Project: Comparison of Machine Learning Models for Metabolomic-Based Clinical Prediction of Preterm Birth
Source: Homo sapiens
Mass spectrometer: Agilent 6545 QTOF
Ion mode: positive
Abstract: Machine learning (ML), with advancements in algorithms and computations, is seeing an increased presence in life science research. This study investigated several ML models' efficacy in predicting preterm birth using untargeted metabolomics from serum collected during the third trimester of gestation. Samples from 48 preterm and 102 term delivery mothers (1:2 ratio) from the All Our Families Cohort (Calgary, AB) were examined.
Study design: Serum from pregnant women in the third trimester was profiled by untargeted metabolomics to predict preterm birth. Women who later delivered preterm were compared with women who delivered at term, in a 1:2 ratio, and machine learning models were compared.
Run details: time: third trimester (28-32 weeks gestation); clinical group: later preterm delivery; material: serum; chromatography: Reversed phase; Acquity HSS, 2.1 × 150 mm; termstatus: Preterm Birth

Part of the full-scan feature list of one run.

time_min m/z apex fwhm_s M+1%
0.72 157.083 1.2e3 29 -
0.74 168.025 1.2e3 3 -
0.75 91.014 3.8e3 3 -
0.75 73.532 2.6e3 3 -
0.75 126.999 1.9e3 3 -
0.76 66.018 1.4e3 4 -
0.76 68.982 1.3e3 3 -
0.76 149.953 7.8e2 3 -
0.76 82.013 7.3e2 2 -
0.76 116.071 9.2e2 2 -
0.77 130.086 2.3e3 2 -
0.77 131.128 2.0e3 5 -
0.77 133.097 9.4e2 2 -
0.77 309.164 7.2e2 2 -
0.78 156.076 3.0e3 5 -
0.78 204.956 1.2e3 2 -
0.78 220.934 8.2e2 2 -
0.78 272.943 1.5e3 2 -
0.78 243.941 9.0e2 3 -
0.79 288.921 9.1e2 3 -
0.79 340.930 7.9e2 2 -
0.79 408.917 7.7e2 2 -
0.79 170.092 5.6e3 5 7
0.79 169.095 1.3e3 4 -
0.81 197.101 5.8e3 3 7
0.81 191.076 4.8e3 4 11
0.81 200.040 1.1e3 4 -
0.81 676.858 7.2e2 3 -
0.81 287.069 7.2e2 3 -
0.82 327.050 1.6e3 4 -
0.82 974.810 3.2e3 2 10
0.82 804.842 1.2e3 2 -
0.82 872.828 1.1e3 2 -
0.82 940.816 8.3e2 2 -
0.83 906.823 5.3e3 2 8
0.83 668.867 1.9e3 2 -
0.83 736.854 1.8e3 2 -
0.83 446.886 1.4e3 2 -
0.83 378.898 1.4e3 3 -
0.83 600.880 9.9e2 3 -
0.83 214.055 9.8e2 4 -
0.83 310.911 9.8e2 3 -
0.83 448.177 1.7e3 1 -
0.83 174.937 7.3e2 4 -
0.83 514.873 7.2e2 2 -
0.84 221.018 4.4e3 4 -
0.84 484.052 4.0e3 3 -
0.84 692.832 2.5e3 1 -
0.84 552.040 1.1e3 3 -
0.84 454.202 9.5e2 1 -
0.84 420.883 5.5e3 1 -
0.84 352.896 4.2e3 2 -
0.84 488.870 3.2e3 1 -
0.84 556.857 3.0e3 1 -
0.84 624.845 2.3e3 1 -
0.84 422.881 1.4e3 2 -
0.84 354.894 1.3e3 2 -
0.84 490.868 1.0e3 1 -
0.85 410.854 1.9e3 2 -
0.85 284.909 1.6e3 2 -
0.85 478.841 1.4e3 2 -
0.85 232.895 1.2e3 3 -
0.85 546.828 1.2e3 1 -
0.85 614.816 1.1e3 1 -
0.85 191.040 1.1e3 6 -
0.85 553.167 9.3e2 3 -
0.85 480.839 9.1e2 1 -
0.85 673.167 7.7e2 2 -
0.85 548.825 7.1e2 2 -
0.85 342.867 1.2e3 2 -
0.85 412.851 1.1e3 2 -
0.85 344.864 7.0e2 2 -
0.86 402.822 8.7e2 3 -
0.87 364.052 1.1e3 3 -
0.87 400.825 1.0e3 2 -
0.87 274.880 9.8e2 3 -
0.87 208.891 1.7e3 3 -
0.87 317.157 1.0e3 2 -
0.88 392.794 7.0e2 2 -
0.88 206.893 3.1e3 3 -
0.88 264.852 9.3e2 2 -
0.88 266.849 9.2e2 2 -
0.88 406.036 7.6e2 3 -
0.88 200.068 7.5e2 2 -
0.89 98.058 1.1e3 2 -
0.90 383.114 2.9e3 8 13
0.90 193.155 2.1e3 2 -
0.90 129.102 1.6e3 5 -
0.90 219.026 1.4e3 6 -
0.90 90.091 1.3e3 20 -
0.90 106.086 9.9e2 3 -
0.90 151.144 7.3e2 1 -
0.91 227.125 5.0e3 7 -
0.91 256.820 4.4e3 4 -
0.91 115.069 2.4e3 2 -
0.91 372.736 2.0e3 3 -
0.91 258.817 1.8e3 4 -
0.91 314.778 1.6e3 4 -
0.91 156.042 1.4e3 5 -
0.91 374.734 1.3e3 3 -
